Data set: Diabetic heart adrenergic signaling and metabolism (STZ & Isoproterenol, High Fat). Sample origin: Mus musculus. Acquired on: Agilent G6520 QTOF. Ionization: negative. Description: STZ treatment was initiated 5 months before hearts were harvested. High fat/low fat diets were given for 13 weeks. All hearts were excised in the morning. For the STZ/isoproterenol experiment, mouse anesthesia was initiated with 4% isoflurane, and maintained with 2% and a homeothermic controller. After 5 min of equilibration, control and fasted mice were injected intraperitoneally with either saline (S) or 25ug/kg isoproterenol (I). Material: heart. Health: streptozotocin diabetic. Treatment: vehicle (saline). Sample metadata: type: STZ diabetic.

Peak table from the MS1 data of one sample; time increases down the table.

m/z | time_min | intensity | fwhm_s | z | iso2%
529.271 | 12.56 | 9.2e2 | 28 | - | -
489.251 | 12.56 | 9.2e2 | 32 | - | -
221.013 | 12.56 | 8.4e2 | 9 | - | -
307.053 | 12.58 | 1.1e3 | 8 | - | -
214.861 | 12.58 | 1.0e3 | 10 | - | -
145.052 | 12.60 | 2.2e3 | 58 | - | -
515.257 | 12.60 | 8.7e2 | 21 | - | -
910.519 | 12.61 | 9.4e2 | 13 | - | -
225.087 | 12.63 | 4.2e3 | 24 | - | -
165.031 | 12.63 | 3.2e3 | 11 | - | -
304.763 | 12.63 | 8.9e2 | 49 | - | -
112.889 | 12.63 | 8.5e2 | 40 | - | -
318.843 | 12.63 | 8.4e2 | 24 | - | -
132.930 | 12.65 | 2.8e3 | 116 | - | -
374.759 | 12.65 | 1.1e3 | 19 | - | -
249.015 | 12.65 | 8.6e2 | 15 | - | -
352.766 | 12.66 | 1.6e3 | 99 | - | -
196.912 | 12.66 | 1.0e3 | 24 | - | -
111.012 | 12.70 | 1.8e3 | 12 | - | -
212.863 | 12.70 | 1.2e3 | 55 | - | -
286.794 | 12.70 | 8.6e2 | 67 | - | -
94.974 | 12.71 | 8.2e2 | 85 | - | -
287.040 | 12.73 | 1.9e3 | 9 | - | -
366.745 | 12.73 | 1.3e3 | 73 | - | -
416.743 | 12.73 | 1.1e3 | 76 | - | -
288.789 | 12.73 | 1.0e3 | 83 | - | -
110.891 | 12.75 | 3.1e3 | 111 | - | -
368.740 | 12.75 | 1.8e3 | 70 | - | -
302.766 | 12.75 | 8.2e2 | 48 | - | -
334.803 | 12.76 | 1.0e3 | 34 | - | -
278.834 | 12.78 | 2.2e3 | 114 | - | -
312.781 | 12.78 | 1.3e3 | 22 | - | -
214.860 | 12.78 | 1.3e3 | 56 | - | -
196.909 | 12.78 | 1.2e3 | 5 | - | -
173.095 | 12.78 | 9.8e2 | 41 | - | -
248.962 | 12.80 | 1.1e3 | 30 | - | -
172.994 | 12.80 | 9.6e2 | 7 | - | -
230.900 | 12.80 | 9.2e2 | 26 | - | -
114.972 | 12.81 | 1.4e3 | 96 | - | -
308.085 | 12.83 | 2.7e3 | 10 | 1 | -
192.946 | 12.83 | 1.1e3 | 56 | - | -
310.781 | 12.85 | 2.6e3 | 70 | - | -
228.835 | 12.85 | 1.5e3 | 54 | - | -
191.056 | 12.85 | 1.1e3 | 38 | - | -
490.679 | 12.85 | 8.2e2 | 28 | - | -
441.114 | 12.86 | 3.6e3 | 114 | - | -
238.849 | 12.86 | 2.7e3 | 84 | - | -
336.799 | 12.86 | 9.9e2 | 38 | - | -
280.830 | 12.86 | 8.6e2 | 70 | - | -
517.259 | 12.86 | 8.4e2 | 15 | - | -
156.904 | 12.88 | 1.6e3 | 96 | - | -
260.867 | 12.88 | 1.2e3 | 71 | - | -
360.781 | 12.88 | 8.5e2 | 60 | - | -
276.840 | 12.89 | 2.6e3 | 101 | - | -
342.810 | 12.89 | 1.5e3 | 89 | - | -
270.835 | 12.89 | 1.0e3 | 26 | - | -
414.747 | 12.89 | 8.9e2 | 61 | - | -
156.981 | 12.91 | 3.3e3 | 78 | - | -
172.994 | 12.91 | 1.3e3 | 12 | - | -
862.438 | 12.91 | 1.2e3 | 71 | 1 | -
284.254 | 12.91 | 9.1e2 | 17 | - | -
503.252 | 12.93 | 9.1e2 | 37 | - | -
790.518 | 12.94 | 1.4e3 | 8 | - | -
434.714 | 12.94 | 9.5e2 | 75 | - | -
280.833 | 12.94 | 8.5e2 | 7 | - | -
290.074 | 12.96 | 3.0e3 | 9 | - | -
358.783 | 12.96 | 2.1e3 | 64 | - | -
312.778 | 12.96 | 1.7e3 | 35 | - | -
230.900 | 12.96 | 8.9e2 | 39 | - | -
195.040 | 12.98 | 4.4e3 | 18 | - | -
350.771 | 12.98 | 1.6e3 | 65 | - | -
337.063 | 12.98 | 1.6e3 | 7 | - | -
432.717 | 12.98 | 1.3e3 | 66 | - | -
442.117 | 12.98 | 1.3e3 | 98 | - | -
370.736 | 12.98 | 1.2e3 | 57 | - | -
249.016 | 12.98 | 1.1e3 | 13 | - | -
818.542 | 12.99 | 8.4e2 | 30 | - | -
862.437 | 13.01 | 1.3e3 | 46 | - | -
212.863 | 13.01 | 1.2e3 | 59 | - | -
959.444 | 13.01 | 9.8e2 | 68 | - | -
138.933 | 13.03 | 4.6e3 | 128 | - | -
294.807 | 13.03 | 3.5e3 | 99 | - | -
887.523 | 13.03 | 3.2e3 | 182 | - | -
292.813 | 13.03 | 2.5e3 | 85 | - | -
188.894 | 13.04 | 1.6e3 | 66 | - | -
334.808 | 13.06 | 9.0e2 | 7 | - | -
192.944 | 13.06 | 8.6e2 | 13 | - | -
222.874 | 13.08 | 2.0e3 | 75 | - | -
230.833 | 13.08 | 1.5e3 | 65 | - | -
461.253 | 13.11 | 9.0e2 | 46 | - | -
60.989 | 13.13 | 2.0e3 | 95 | - | -
296.804 | 13.13 | 1.8e3 | 98 | - | -
370.733 | 13.13 | 9.2e2 | 9 | - | -
489.260 | 13.13 | 9.2e2 | 7 | - | -
241.082 | 13.14 | 1.2e3 | 27 | - | -
443.113 | 13.16 | 1.6e3 | 113 | - | -
374.763 | 13.16 | 1.3e3 | 9 | - | -
270.836 | 13.16 | 9.4e2 | 38 | - | -
334.799 | 13.19 | 8.9e2 | 7 | - | -
180.942 | 13.21 | 1.1e3 | 42 | - | -
